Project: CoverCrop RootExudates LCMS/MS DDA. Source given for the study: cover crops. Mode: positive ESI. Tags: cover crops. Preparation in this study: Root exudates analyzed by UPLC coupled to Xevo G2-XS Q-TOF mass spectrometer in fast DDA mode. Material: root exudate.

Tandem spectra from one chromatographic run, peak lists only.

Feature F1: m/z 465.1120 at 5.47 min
• 465.116(10)
• 447.204(6)
• 407.130(5)
• 407.087(4)
• 365.245(5)
• 361.100(5)
• 252.097(7)
• 251.093(100)
• 193.051(21)
• 189.060(5)
• 112.113(9)

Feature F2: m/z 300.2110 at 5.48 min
• 255.171(7)
• 255.158(6)
• 219.173(9)
• 219.155(36)
• 218.166(76)
• 214.129(4)
• 185.128(9)
• 169.069(11)
• 166.028(5)
• 148.011(13)
• 148.003(4)
• 137.092(15)
• 137.080(13)
• 137.070(23)
• 136.086(100)
• 135.053(9)
• 109.073(8)

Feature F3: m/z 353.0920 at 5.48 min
• 344.356(56)
• 335.189(46)
• 335.163(56)
• 325.082(38)
• 272.185(69)
• 271.156(53)
• 271.116(62)
• 268.110(44)
• 263.056(36)
• 253.089(39)
• 243.096(35)
• 227.116(45)
• 213.010(45)
• 208.108(37)
• 149.029(39)
• 145.061(44)
• 133.084(64)
• 127.070(38)
• 112.117(33)
• 112.112(100)
• 109.072(84)
• 89.062(36)

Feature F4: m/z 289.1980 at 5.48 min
• 272.137(6)
• 262.080(6)
• 208.154(10)
• 208.136(26)
• 208.125(6)
• 207.151(67)
• 207.074(6)
• 207.062(7)
• 197.106(6)
• 191.133(6)
• 190.124(18)
• 190.113(5)
• 177.109(7)
• 175.104(6)
• 160.102(6)
• 151.128(5)
• 144.091(5)
• 125.072(100)
• 123.085(6)
• 119.092(11)
• 107.066(8)
• 107.058(7)

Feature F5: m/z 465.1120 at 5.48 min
• 419.195(6)
• 408.097(6)
• 390.131(6)
• 386.291(6)
• 386.274(11)
• 384.222(5)
• 367.196(7)
• 347.212(6)
• 343.023(6)
• 320.179(6)
• 301.083(6)
• 252.103(18)
• 251.093(100)
• 225.079(6)
• 197.081(7)
• 195.063(5)
• 193.055(18)
• 193.045(18)
• 179.036(7)
• 149.019(7)
• 112.118(8)
• 112.112(7)

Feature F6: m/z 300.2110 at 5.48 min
• 266.195(4)
• 254.121(19)
• 219.172(9)
• 219.155(27)
• 218.163(48)
• 200.206(4)
• 199.115(5)
• 189.143(6)
• 181.064(6)
• 159.104(5)
• 147.008(10)
• 137.073(25)
• 136.087(100)
• 133.108(6)
• 117.067(6)
• 109.078(8)

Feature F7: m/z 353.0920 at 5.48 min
• 336.211(53)
• 295.161(65)
• 291.191(51)
• 271.136(92)
• 271.121(81)
• 271.108(66)
• 251.092(53)
• 235.134(100)
• 223.115(67)
• 221.085(56)
• 205.081(55)
• 204.052(52)
• 193.056(80)
• 190.067(84)
• 176.966(49)
• 140.114(58)
• 127.095(67)
• 112.109(54)
• 98.097(61)
• 91.057(50)
• 89.059(86)
• 83.086(53)

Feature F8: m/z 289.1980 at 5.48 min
• 253.098(9)
• 215.075(15)
• 207.160(14)
• 207.148(51)
• 190.120(18)
• 189.147(9)
• 189.137(24)
• 188.917(10)
• 177.102(9)
• 171.118(22)
• 169.097(10)
• 159.088(14)
• 151.035(10)
• 139.076(15)
• 133.109(15)
• 125.075(100)
• 125.069(75)
• 121.062(16)
• 107.085(11)
• 107.059(10)
• 106.070(13)
• 80.049(10)

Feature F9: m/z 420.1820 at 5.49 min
• 420.179(29)
• 403.222(51)
• 403.177(29)
• 379.175(27)
• 377.171(26)
• 375.187(38)
• 363.145(76)
• 359.193(45)
• 333.204(49)
• 333.189(45)
• 321.149(28)
• 277.075(67)
• 275.125(26)
• 265.124(39)
• 215.109(27)
• 215.088(45)
• 207.064(100)
• 151.136(25)
• 149.023(88)
• 130.037(41)
• 129.063(26)
• 123.088(41)

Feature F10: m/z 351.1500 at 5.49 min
• 351.147(27)
• 337.256(24)
• 334.216(30)
• 333.213(47)
• 333.171(44)
• 293.185(22)
• 293.138(35)
• 291.172(57)
• 287.173(22)
• 270.158(27)
• 270.148(26)
• 269.184(40)
• 242.177(28)
• 182.108(25)
• 173.133(21)
• 169.106(33)
• 151.088(29)
• 149.103(22)
• 121.074(24)
• 112.114(100)
• 107.087(22)
• 96.083(27)

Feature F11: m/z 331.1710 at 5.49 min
• 314.213(16)
• 250.086(80)
• 249.157(56)
• 249.126(16)
• 249.116(16)
• 239.008(10)
• 238.130(10)
• 233.116(43)
• 232.105(13)
• 212.158(10)
• 211.117(12)
• 203.074(9)
• 198.118(9)
• 167.124(16)
• 167.082(22)
• 167.044(100)
• 150.027(10)
• 150.019(34)
• 149.058(10)
• 123.068(9)
• 122.026(25)
• 117.089(9)

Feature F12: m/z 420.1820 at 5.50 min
• 403.283(18)
• 403.177(33)
• 363.178(27)
• 358.197(19)
• 339.141(17)
• 333.206(15)
• 319.147(15)
• 277.138(19)
• 277.073(41)
• 265.105(18)
• 247.099(17)
• 229.045(22)
• 207.062(52)
• 189.066(24)
• 189.054(41)
• 157.052(39)
• 153.103(15)
• 149.033(38)
• 149.023(100)
• 129.070(15)
• 114.093(23)
• 112.114(41)

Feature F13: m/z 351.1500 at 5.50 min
• 293.179(20)
• 293.139(59)
• 270.181(23)
• 270.151(100)
• 270.116(43)
• 269.188(71)
• 252.135(34)
• 251.181(58)
• 249.118(22)
• 242.181(32)
• 242.169(20)
• 238.064(23)
• 237.115(33)
• 196.834(19)
• 195.112(20)
• 187.111(24)
• 169.097(34)
• 151.087(38)
• 149.027(19)
• 119.085(32)
• 114.093(20)
• 112.110(44)

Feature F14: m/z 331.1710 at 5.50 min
• 250.100(16)
• 250.087(70)
• 249.162(57)
• 249.124(21)
• 233.117(34)
• 232.110(21)
• 222.145(14)
• 203.166(16)
• 167.083(30)
• 167.045(100)
• 160.046(13)
• 153.049(21)
• 150.019(25)
• 149.076(22)
• 149.042(29)
• 140.070(31)
• 139.128(24)
• 138.089(18)
• 116.041(18)
• 114.098(40)
• 97.066(13)
• 69.049(16)

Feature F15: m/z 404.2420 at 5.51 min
• 404.242(8)
• 387.168(8)
• 359.184(6)
• 345.125(7)
• 323.204(28)
• 323.102(6)
• 322.202(100)
• 322.168(5)
• 317.174(24)
• 305.191(6)
• 304.189(17)
• 276.119(6)
• 249.115(5)
• 209.207(5)
• 197.037(8)
• 195.029(5)
• 161.137(5)
• 159.151(6)
• 149.028(5)
• 135.091(6)
• 133.016(5)
• 112.113(5)

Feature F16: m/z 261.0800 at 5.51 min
• 219.110(13)
• 215.083(18)
• 201.049(13)
• 190.078(10)
• 179.123(12)
• 159.120(11)
• 157.047(13)
• 149.031(20)
• 136.935(12)
• 133.075(11)
• 130.071(11)
• 129.080(17)
• 129.070(100)
• 128.058(21)
• 121.075(11)
• 116.061(11)
• 106.068(12)
• 105.077(11)
• 99.011(12)
• 99.005(12)
• 97.038(13)
• 95.087(23)

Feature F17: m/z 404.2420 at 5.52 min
• 404.247(66)
• 387.184(17)
• 347.148(40)
• 346.141(15)
• 323.213(19)
• 322.204(100)
• 322.104(21)
• 305.196(20)
• 305.186(17)
• 283.177(12)
• 277.157(14)
• 265.086(14)
• 261.084(12)
• 248.142(19)
• 241.140(18)
• 195.101(16)
• 190.025(16)
• 189.096(13)
• 155.069(17)
• 116.114(12)
• 112.111(37)
• 105.068(21)

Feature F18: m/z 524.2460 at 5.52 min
• 516.305(40)
• 504.149(100)
• 498.254(28)
• 494.760(35)
• 479.255(34)
• 457.145(36)
• 446.187(74)
• 436.338(48)
• 411.135(37)
• 383.069(30)
• 371.224(28)
• 320.025(36)
• 317.150(30)
• 292.089(28)
• 265.109(30)
• 245.195(34)
• 229.048(28)
• 207.066(76)
• 149.033(30)
• 133.085(38)
• 128.072(39)
• 114.095(58)

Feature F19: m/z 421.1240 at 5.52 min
• 403.221(11)
• 363.134(10)
• 335.114(10)
• 333.205(14)
• 278.078(16)
• 277.072(98)
• 248.105(16)
• 247.101(49)
• 236.093(13)
• 229.048(17)
• 215.095(14)
• 207.076(19)
• 207.064(58)
• 189.056(84)
• 181.056(10)
• 157.054(21)
• 149.024(100)
• 133.040(11)
• 127.040(9)
• 114.095(11)
• 112.118(9)
• 112.112(26)

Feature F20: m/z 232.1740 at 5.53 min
• 175.006(6)
• 151.138(10)
• 151.129(12)
• 151.081(4)
• 150.129(100)
• 145.100(5)
• 108.078(9)
• 107.080(6)
• 107.072(10)
• 103.016(5)
• 83.096(6)
• 69.050(4)

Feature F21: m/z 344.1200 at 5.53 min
• 304.186(5)
• 303.168(24)
• 263.177(23)
• 262.076(8)
• 256.164(4)
• 246.138(4)
• 246.129(10)
• 228.136(10)
• 227.036(12)
• 226.053(5)
• 217.047(4)
• 181.060(4)
• 173.060(59)
• 164.037(4)
• 155.058(5)
• 155.048(38)
• 146.062(56)
• 130.072(9)
• 129.079(14)
• 129.070(100)
• 128.066(5)
• 124.119(5)

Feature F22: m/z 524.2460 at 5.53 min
• 515.348(40)
• 507.332(43)
• 507.181(51)
• 506.099(43)
• 499.881(50)
• 498.238(41)
• 494.778(56)
• 494.762(47)
• 481.258(54)
• 478.271(43)
• 463.252(38)
• 451.738(58)
• 313.034(80)
• 299.052(70)
• 265.119(60)
• 265.106(47)
• 232.066(58)
• 229.053(55)
• 220.187(38)
• 210.151(44)
• 207.070(100)
• 193.057(51)

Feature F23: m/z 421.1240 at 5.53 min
• 403.208(7)
• 403.188(10)
• 403.176(8)
• 364.202(6)
• 363.188(7)
• 339.195(6)
• 335.120(16)
• 333.190(17)
• 278.079(15)
• 277.072(83)
• 265.112(11)
• 247.098(34)
• 208.068(7)
• 207.065(87)
• 198.097(7)
• 191.067(6)
• 191.044(7)
• 189.057(85)
• 150.024(12)
• 149.023(100)
• 133.030(7)
• 87.045(9)

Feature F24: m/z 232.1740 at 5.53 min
• 175.003(20)
• 151.127(13)
• 151.117(4)
• 150.129(100)
• 107.077(10)
• 107.067(4)
• 105.070(4)
• 103.019(14)
• 69.046(11)

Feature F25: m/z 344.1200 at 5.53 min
• 303.165(18)
• 263.187(8)
• 263.173(21)
• 262.076(6)
• 262.064(6)
• 257.190(6)
• 246.126(15)
• 245.128(6)
• 233.174(5)
• 228.137(12)
• 228.038(6)
• 227.033(15)
• 174.059(7)
• 173.065(57)
• 155.050(47)
• 147.065(7)
• 146.059(56)
• 130.075(10)
• 129.078(21)
• 129.070(100)
• 125.018(6)
• 83.090(8)

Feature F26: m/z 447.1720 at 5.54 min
• 430.292(5)
• 429.201(5)
• 412.250(5)
• 407.236(5)
• 407.184(11)
• 407.168(5)
• 389.168(5)
• 376.205(5)
• 366.188(5)
• 365.216(15)
• 359.181(16)
• 301.134(5)
• 279.115(6)
• 276.095(8)
• 265.110(100)
• 242.196(4)
• 235.098(5)
• 215.058(6)
• 208.067(4)
• 207.065(34)
• 149.031(5)
• 112.120(5)

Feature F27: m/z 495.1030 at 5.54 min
• 477.209(37)
• 477.186(25)
• 433.131(26)
• 431.292(31)
• 423.067(23)
• 420.079(22)
• 417.308(25)
• 413.209(29)
• 413.184(34)
• 395.194(21)
• 368.175(26)
• 351.092(39)
• 317.029(24)
• 297.098(22)
• 265.107(31)
• 261.206(38)
• 259.007(39)
• 258.994(100)
• 179.118(38)
• 140.036(25)
• 114.091(28)
• 102.076(25)

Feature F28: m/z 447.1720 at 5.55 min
• 447.171(19)
• 429.209(6)
• 429.183(10)
• 419.198(5)
• 407.123(5)
• 365.201(8)
• 342.167(5)
• 310.665(4)
• 299.233(8)
• 265.108(100)
• 207.068(54)
• 189.053(5)
• 149.028(8)
• 149.016(5)
• 133.107(5)
• 112.115(6)

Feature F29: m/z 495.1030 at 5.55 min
• 433.223(82)
• 431.178(92)
• 419.076(65)
• 414.132(54)
• 395.266(54)
• 353.193(78)
• 341.266(62)
• 292.126(92)
• 292.012(58)
• 265.107(68)
• 251.079(94)
• 245.050(100)
• 245.031(51)
• 224.142(63)
• 221.115(99)
• 215.050(97)
• 211.054(51)
• 203.061(54)
• 189.134(61)
• 114.090(67)
• 112.113(57)
• 80.058(68)

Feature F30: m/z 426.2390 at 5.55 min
• 418.211(7)
• 303.181(6)
• 289.717(5)
• 288.192(6)
• 259.153(6)
• 216.141(4)
• 216.131(9)
• 215.144(18)
• 215.128(100)
• 149.026(10)
• 114.092(7)
• 112.115(7)

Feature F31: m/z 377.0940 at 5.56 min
• 319.162(8)
• 296.215(6)
• 296.150(7)
• 296.127(11)
• 277.147(7)
• 272.167(8)
• 255.080(8)
• 236.147(11)
• 229.046(95)
• 225.068(9)
• 216.137(9)
• 213.197(7)
• 208.071(6)
• 207.065(99)
• 179.080(8)
• 171.007(44)
• 150.032(16)
• 149.024(100)
• 138.125(8)
• 112.115(14)
• 97.072(9)
• 96.088(9)

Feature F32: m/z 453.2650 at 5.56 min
• 406.665(7)
• 372.207(8)
• 371.204(10)
• 363.180(8)
• 352.266(11)
• 351.264(100)
• 325.156(10)
• 319.157(7)
• 293.231(9)
• 279.176(10)
• 265.071(9)
• 242.178(13)
• 223.174(9)
• 209.079(7)
• 208.106(7)
• 208.078(8)
• 207.068(13)
• 149.031(9)
• 143.103(7)
• 112.113(70)
• 97.071(8)
• 86.066(7)

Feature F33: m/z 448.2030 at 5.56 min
• 266.112(6)
• 265.107(100)
• 207.068(36)
• 189.062(5)
• 189.049(4)
• 149.023(9)

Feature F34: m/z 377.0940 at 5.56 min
• 359.147(7)
• 333.179(6)
• 319.126(8)
• 315.193(7)
• 295.161(10)
• 278.072(6)
• 265.101(16)
• 260.179(7)
• 230.057(11)
• 230.044(11)
• 229.057(24)
• 229.045(76)
• 207.066(100)
• 196.045(8)
• 171.007(26)
• 150.038(8)
• 149.032(15)
• 149.023(70)
• 129.059(12)
• 114.093(14)
• 112.112(6)
• 105.078(9)

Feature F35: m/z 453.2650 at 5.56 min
• 435.239(21)
• 407.252(20)
• 395.267(50)
• 372.183(42)
• 365.236(18)
• 352.273(52)
• 351.271(100)
• 351.256(82)
• 345.254(21)
• 322.184(26)
• 293.224(18)
• 279.121(28)
• 257.135(20)
• 242.170(29)
• 209.063(20)
• 207.072(22)
• 193.118(20)
• 176.979(19)
• 170.120(23)
• 112.114(92)
• 112.106(18)
• 111.080(21)

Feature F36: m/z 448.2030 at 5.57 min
• 448.197(11)
• 431.207(5)
• 407.199(5)
• 266.116(18)
• 265.109(100)
• 208.066(4)
• 207.068(40)
• 189.055(5)
• 166.133(5)
• 149.024(11)
• 112.113(7)

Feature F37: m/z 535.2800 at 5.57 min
• 535.286(100)
• 518.155(2)
• 500.283(3)
• 448.142(4)
• 447.123(3)
• 435.821(2)
• 417.112(3)
• 315.183(4)
• 265.122(6)
• 213.138(2)
• 207.071(2)
• 188.109(4)
• 188.099(3)
• 166.088(10)
• 145.066(2)
• 144.082(14)
• 144.075(9)
• 133.093(2)
• 133.085(6)
• 132.068(3)
• 89.066(3)
• 89.060(2)

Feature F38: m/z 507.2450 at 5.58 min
• 489.265(6)
• 477.255(16)
• 397.176(11)
• 396.167(100)
• 395.175(6)
• 381.202(9)
• 355.173(7)
• 265.111(16)
• 253.090(13)
• 251.192(7)
• 247.103(6)
• 247.063(7)
• 216.146(6)
• 207.068(59)
• 198.078(8)
• 172.097(44)
• 149.025(42)
• 144.061(6)
• 127.047(6)
• 121.024(6)
• 112.119(15)
• 112.111(16)

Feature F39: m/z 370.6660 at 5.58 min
• 354.068(16)
• 353.186(26)
• 331.158(21)
• 289.166(52)
• 289.152(100)
• 289.122(33)
• 272.107(23)
• 237.074(26)
• 233.048(17)
• 207.086(30)
• 207.076(69)
• 203.089(18)
• 191.112(17)
• 187.044(64)
• 152.071(29)
• 149.031(26)
• 149.023(50)
• 131.056(16)
• 129.096(20)
• 111.086(21)
• 109.985(16)
• 99.053(16)

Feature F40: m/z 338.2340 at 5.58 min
• 320.260(57)
• 256.195(11)
• 256.127(11)
• 239.183(10)
• 238.182(100)
• 236.198(9)
• 222.191(16)
• 221.158(11)
• 220.170(36)
• 193.163(15)
• 180.029(10)
• 175.148(13)
• 165.090(9)
• 152.039(15)
• 149.026(9)
• 147.118(9)
• 137.095(19)
• 120.083(8)
• 119.086(28)
• 93.072(17)
• 91.057(16)
• 85.065(15)

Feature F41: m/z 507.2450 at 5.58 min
• 489.251(14)
• 419.209(31)
• 407.177(10)
• 397.476(12)
• 396.164(100)
• 381.186(10)
• 379.186(11)
• 374.202(13)
• 323.095(20)
• 322.183(10)
• 311.188(13)
• 265.109(17)
• 262.949(11)
• 247.103(15)
• 208.068(12)
• 207.066(61)
• 173.102(19)
• 172.099(40)
• 149.024(54)
• 137.071(11)
• 112.117(11)
• 112.111(12)

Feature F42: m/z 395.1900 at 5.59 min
• 393.204(57)
• 377.190(56)
• 373.702(70)
• 373.196(66)
• 350.187(23)
• 349.194(30)
• 334.191(40)
• 321.084(24)
• 314.114(49)
• 305.145(22)
• 276.153(100)
• 276.141(23)
• 254.230(29)
• 239.118(26)
• 232.128(23)
• 207.067(29)
• 198.116(27)
• 189.067(29)
• 180.107(26)
• 149.022(37)
• 121.032(26)
• 89.062(75)

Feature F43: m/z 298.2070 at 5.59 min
• 254.216(13)
• 229.155(4)
• 135.031(4)
• 112.113(100)
• 107.095(6)
• 83.086(10)

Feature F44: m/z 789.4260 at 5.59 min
• 789.436(100)
• 772.356(2)
• 746.405(1)
• 728.842(1)
• 682.282(1)
• 639.629(1)
• 631.339(1)
• 613.772(1)
• 603.322(1)
• 598.286(1)
• 592.190(2)
• 545.788(1)
• 531.775(1)
• 437.335(1)
• 410.156(1)
• 407.078(1)
• 398.195(1)
• 371.101(2)
• 325.194(1)
• 323.173(1)
• 266.167(1)
• 242.867(1)

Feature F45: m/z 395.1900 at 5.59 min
• 393.214(92)
• 373.196(100)
• 355.184(37)
• 351.219(46)
• 349.192(67)
• 349.177(61)
• 337.163(45)
• 305.158(44)
• 241.133(55)
• 228.185(36)
• 226.110(60)
• 226.034(36)
• 224.142(37)
• 217.110(65)
• 207.071(43)
• 205.097(40)
• 193.136(36)
• 188.087(37)
• 131.074(39)
• 112.114(81)
• 99.085(40)
• 89.059(59)

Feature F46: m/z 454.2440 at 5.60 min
• 373.189(53)
• 373.120(88)
• 372.212(38)
• 372.193(40)
• 352.281(55)
• 352.266(37)
• 327.243(32)
• 326.191(33)
• 307.240(31)
• 294.222(34)
• 289.235(33)
• 281.117(31)
• 276.220(29)
• 261.177(29)
• 258.993(41)
• 257.136(38)
• 257.104(62)
• 213.062(28)
• 176.046(31)
• 114.090(45)
• 112.115(32)
• 112.110(100)

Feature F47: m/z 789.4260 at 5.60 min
• 781.489(23)
• 780.447(79)
• 774.541(100)
• 767.369(39)
• 755.333(27)
• 754.311(23)
• 754.241(24)
• 729.397(21)
• 721.442(48)
• 717.733(43)
• 670.074(24)
• 651.228(23)
• 642.308(23)
• 580.290(24)
• 566.706(24)
• 512.019(22)
• 495.171(26)
• 479.171(23)
• 436.242(25)
• 419.066(28)
• 407.704(21)
• 295.050(27)

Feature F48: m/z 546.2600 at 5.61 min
• 530.212(31)
• 529.234(54)
• 506.977(38)
• 500.114(25)
• 498.222(23)
• 480.248(26)
• 436.195(24)
• 373.191(22)
• 366.351(39)
• 323.159(25)
• 322.154(26)
• 276.136(26)
• 265.132(32)
• 265.113(40)
• 265.103(61)
• 237.031(27)
• 209.165(33)
• 207.068(100)
• 133.088(37)
• 112.999(25)
• 83.084(23)
• 59.050(24)

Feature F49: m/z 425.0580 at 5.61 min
• 365.172(13)
• 349.139(8)
• 344.178(8)
• 343.162(7)
• 293.182(7)
• 278.076(19)
• 277.079(31)
• 277.069(95)
• 261.093(9)
• 238.081(16)
• 237.078(82)
• 233.052(9)
• 233.039(17)
• 207.068(15)
• 202.127(10)
• 193.050(100)
• 149.025(38)
• 149.018(8)
• 137.063(7)
• 130.082(6)
• 113.070(8)
• 112.114(9)

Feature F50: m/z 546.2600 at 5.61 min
• 529.307(55)
• 528.351(42)
• 517.283(64)
• 474.361(36)
• 462.183(42)
• 447.221(100)
• 430.031(50)
• 418.173(39)
• 411.237(91)
• 377.124(47)
• 366.357(41)
• 333.102(41)
• 265.106(90)
• 229.041(38)
• 207.058(75)
• 193.047(32)
• 133.094(47)
• 131.124(80)
• 131.046(29)
• 123.082(30)
• 113.121(29)
• 90.057(47)

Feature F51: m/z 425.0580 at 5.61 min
• 425.059(7)
• 372.190(8)
• 367.175(6)
• 343.192(7)
• 343.167(10)
• 287.090(9)
• 277.082(21)
• 277.070(97)
• 237.076(57)
• 233.042(15)
• 230.061(6)
• 229.049(5)
• 207.067(10)
• 199.123(7)
• 194.053(11)
• 193.052(100)
• 189.149(5)
• 171.008(8)
• 165.077(5)
• 149.026(44)
• 113.121(6)
• 112.115(14)

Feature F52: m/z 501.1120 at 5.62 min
• 443.114(8)
• 443.093(14)
• 426.084(19)
• 425.081(100)
• 405.094(14)
• 383.151(10)
• 365.039(7)
• 339.125(7)
• 327.076(12)
• 277.069(8)
• 270.049(7)
• 269.044(53)
• 266.106(9)
• 265.112(29)
• 230.056(6)
• 219.039(6)
• 219.025(46)
• 207.080(13)
• 207.065(35)
• 182.052(6)
• 149.029(8)
• 112.120(8)

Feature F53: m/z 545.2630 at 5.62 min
• 481.242(50)
• 469.180(64)
• 448.247(76)
• 403.129(47)
• 395.017(62)
• 375.146(74)
• 365.141(77)
• 349.254(47)
• 301.996(47)
• 277.089(89)
• 265.106(70)
• 261.103(47)
• 244.166(56)
• 230.167(77)
• 207.075(82)
• 207.066(64)
• 174.040(62)
• 149.025(96)
• 149.018(53)
• 133.089(100)
• 114.092(61)
• 112.119(50)

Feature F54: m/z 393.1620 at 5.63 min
• 393.165(100)
• 376.188(15)
• 375.222(12)
• 375.178(10)
• 336.143(11)
• 333.163(10)
• 305.186(22)
• 305.172(41)
• 296.146(12)
• 289.140(23)
• 277.081(12)
• 265.111(19)
• 243.126(18)
• 207.074(10)
• 207.060(11)
• 179.069(15)
• 154.053(12)
• 149.025(16)
• 133.089(17)
• 123.047(12)
• 113.119(11)
• 112.115(25)

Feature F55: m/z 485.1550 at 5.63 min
• 445.180(5)
• 415.771(8)
• 413.246(6)
• 376.188(7)
• 278.080(11)
• 277.073(100)
• 277.062(37)
• 265.109(7)
• 251.094(6)
• 249.112(9)
• 149.027(17)
• 129.052(32)

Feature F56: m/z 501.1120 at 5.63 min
• 484.238(8)
• 483.320(9)
• 483.195(19)
• 479.779(11)
• 457.207(8)
• 443.100(12)
• 426.091(29)
• 425.084(100)
• 340.250(22)
• 327.076(9)
• 270.047(9)
• 269.041(66)
• 265.111(59)
• 260.136(9)
• 237.031(15)
• 219.032(53)
• 219.019(20)
• 208.072(9)
• 207.076(16)
• 160.980(8)
• 149.019(9)
• 121.025(11)

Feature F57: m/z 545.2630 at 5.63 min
• 518.214(37)
• 516.281(37)
• 497.062(45)
• 484.285(32)
• 461.075(33)
• 460.139(30)
• 448.269(40)
• 423.327(50)
• 419.228(34)
• 419.074(31)
• 413.129(32)
• 366.348(100)
• 352.112(29)
• 351.251(30)
• 334.197(30)
• 265.120(72)
• 265.102(34)
• 263.987(40)
• 258.236(46)
• 207.063(43)
• 149.019(48)
• 112.113(40)

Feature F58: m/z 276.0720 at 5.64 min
• 259.103(10)
• 259.090(10)
• 258.092(100)
• 231.097(10)
• 230.098(91)
• 204.090(9)
• 203.086(78)

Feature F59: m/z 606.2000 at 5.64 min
• 589.209(9)
• 588.213(35)
• 561.221(40)
• 560.223(20)
• 560.203(26)
• 491.257(10)
• 421.124(8)
• 413.146(14)
• 413.105(13)
• 359.173(14)
• 266.130(8)
• 265.111(49)
• 229.053(12)
• 207.069(12)
• 176.091(100)
• 158.083(57)
• 149.021(15)
• 148.096(47)
• 140.081(19)
• 102.063(9)
• 102.054(30)
• 74.058(9)

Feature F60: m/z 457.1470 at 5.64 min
• 399.126(5)
• 381.116(5)
• 355.157(5)
• 266.112(11)
• 265.115(43)
• 265.102(30)
• 208.066(12)
• 207.065(100)
• 190.072(5)
• 189.056(9)
• 149.024(50)

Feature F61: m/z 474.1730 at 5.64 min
• 266.115(14)
• 265.108(100)
• 207.066(24)
• 149.023(7)

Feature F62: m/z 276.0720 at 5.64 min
• 259.095(17)
• 258.091(100)
• 231.100(11)
• 230.097(85)
• 204.088(5)
• 203.086(85)
• 202.081(6)

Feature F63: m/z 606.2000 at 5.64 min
• 589.216(13)
• 588.209(7)
• 561.222(11)
• 560.229(27)
• 560.208(34)
• 432.104(8)
• 413.122(7)
• 337.109(6)
• 320.260(8)
• 299.222(7)
• 265.113(9)
• 207.072(8)
• 176.093(100)
• 159.090(7)
• 158.080(47)
• 149.026(7)
• 148.105(16)
• 148.094(22)
• 130.084(8)
• 128.069(16)
• 102.055(42)
• 70.069(7)
